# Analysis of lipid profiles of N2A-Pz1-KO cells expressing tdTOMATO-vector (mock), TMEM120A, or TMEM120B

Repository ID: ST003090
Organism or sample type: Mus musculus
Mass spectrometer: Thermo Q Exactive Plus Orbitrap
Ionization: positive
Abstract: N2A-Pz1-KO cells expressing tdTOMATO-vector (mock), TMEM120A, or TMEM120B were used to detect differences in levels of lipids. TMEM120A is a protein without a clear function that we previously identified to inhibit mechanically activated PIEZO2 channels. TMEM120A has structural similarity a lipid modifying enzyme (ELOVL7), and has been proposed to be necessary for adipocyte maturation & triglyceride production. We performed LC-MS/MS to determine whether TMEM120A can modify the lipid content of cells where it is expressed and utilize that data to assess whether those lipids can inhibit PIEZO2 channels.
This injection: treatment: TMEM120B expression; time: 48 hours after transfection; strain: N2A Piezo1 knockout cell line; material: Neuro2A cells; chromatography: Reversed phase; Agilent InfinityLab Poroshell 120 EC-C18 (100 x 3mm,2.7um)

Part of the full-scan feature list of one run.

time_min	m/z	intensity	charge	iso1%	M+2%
13.70	750.5430	1.3e6	1	44	10
13.72	795.6071	2.6e6	-	-	-
13.72	847.6885	1.3e6	1	53	18
13.72	1194.8157	1.2e6	-	-	-
13.73	861.7035	2.3e6	1	58	-
13.73	780.3361	1.1e6	-	-	-
13.74	530.4770	1.0e6	-	-	-
13.75	1195.8193	1.0e6	-	-	-
13.76	762.3061	1.7e7	1	12	-
13.76	798.5981	8.9e5	-	-	-
13.76	823.6237	8.6e5	-	-	-
13.76	718.5371	1.2e7	-	-	-
13.76	820.3573	9.9e6	1	35	9
13.76	726.5421	3.8e6	-	-	-
13.77	610.1829	1.9e6	1	49	35
13.78	760.3009	3.1e8	1	32	-
13.78	777.3263	1.5e8	1	32	5
13.78	782.2815	2.2e7	-	-	-
13.78	732.5890	3.6e6	1	45	-
13.78	822.6196	1.4e6	-	-	-
13.78	702.5424	1.3e6	-	-	-
13.78	785.0827	7.9e5	-	-	-
13.79	786.5984	1.7e8	1	49	13
13.79	794.6037	4.7e6	-	-	-
13.79	727.5457	1.9e6	1	27	-
13.79	887.7187	1.1e6	1	55	23
13.79	749.5887	1.0e6	-	-	-
13.79	798.2547	9.8e5	-	-	-
13.81	810.5990	1.1e7	1	54	-
13.81	783.2849	6.8e6	1	19	3
13.83	846.6560	1.9e6	1	49	-
13.83	719.5404	5.0e6	1	23	-
13.84	748.5849	2.2e6	-	-	-
13.85	770.6044	6.0e6	-	-	-
13.85	758.6049	1.5e6	-	-	-
13.85	391.2834	9.9e5	-	-	-
13.85	556.4927	9.2e5	-	-	-
13.86	792.5516	8.1e6	1	56	-
13.86	932.2557	8.4e5	-	-	-
13.86	743.5743	6.9e5	-	-	-
13.87	788.3307	2.1e6	1	30	-
13.88	720.5888	5.3e7	1	46	10
13.88	744.5530	1.7e7	-	-	-
13.88	774.5990	1.1e7	1	52	-
13.88	805.3580	1.2e6	-	-	-
13.88	759.6084	8.8e5	-	-	-
13.89	771.6075	3.3e6	1	25	-
13.89	752.5605	2.6e6	1	51	16
13.89	361.2212	1.8e6	-	-	-
13.89	742.5715	1.4e6	-	-	-
13.90	768.5521	1.9e7	1	48	12
13.90	745.5564	7.8e6	-	-	-
13.90	836.6149	4.2e6	1	53	18
13.90	537.5345	8.4e5	-	-	-
13.95	796.5745	9.5e5	-	-	-
13.96	746.6047	1.8e8	1	47	12
13.96	877.3200	3.5e7	1	36	-
13.96	862.2998	3.9e6	1	13	-
13.96	419.3146	7.4e5	-	-	-
13.98	920.3509	2.5e6	1	48	10
13.98	879.3265	2.1e6	-	-	-
13.98	626.6549	7.4e5	1	38	-
13.99	860.2933	6.7e7	1	34	-
13.99	882.2752	5.8e6	1	38	7
13.99	794.5679	5.4e6	1	58	-
13.99	800.6143	4.9e6	1	50	14
13.99	823.6596	4.6e6	-	-	-
13.99	684.2016	1.1e6	1	57	-
13.99	582.5082	7.8e5	-	-	-
14.00	525.5346	6.8e6	1	36	7
14.00	759.6361	5.4e6	1	48	12
14.00	846.6203	1.9e6	1	47	-
14.00	820.6197	1.2e6	1	61	-
14.00	862.6308	6.9e5	-	-	-
14.01	812.6149	1.3e7	1	50	-
14.01	728.5580	2.0e6	1	51	-
14.02	762.5995	2.8e7	1	50	12
14.02	822.6562	9.7e6	-	-	-
14.02	704.5576	9.2e6	1	47	11
14.02	824.6627	1.4e6	1	23	-
14.02	772.6199	4.9e7	1	51	-
14.02	311.3301	1.4e6	-	-	-
14.03	796.6194	4.8e6	1	58	14
14.04	734.6047	1.6e6	-	-	-
14.04	775.6292	1.3e6	-	-	-
14.07	685.4343	1.4e6	1	46	-
14.07	720.5546	7.5e5	-	-	-
14.08	788.6146	2.1e8	1	51	13
14.08	764.5727	2.7e7	1	55	-
14.08	785.6518	3.2e6	1	62	-
14.08	663.4524	4.6e7	1	48	12
14.08	750.5570	1.8e7	1	52	-
14.08	681.4823	5.2e6	1	23	-
14.08	838.6309	2.3e6	-	-	-
14.09	848.6720	3.0e6	-	-	-
14.09	736.5418	1.3e6	1	52	-
14.11	766.5794	3.7e6	1	22	-
14.11	822.6354	1.2e6	1	63	-
14.11	666.4622	8.3e5	-	-	-
14.12	680.4789	1.2e7	-	-	-
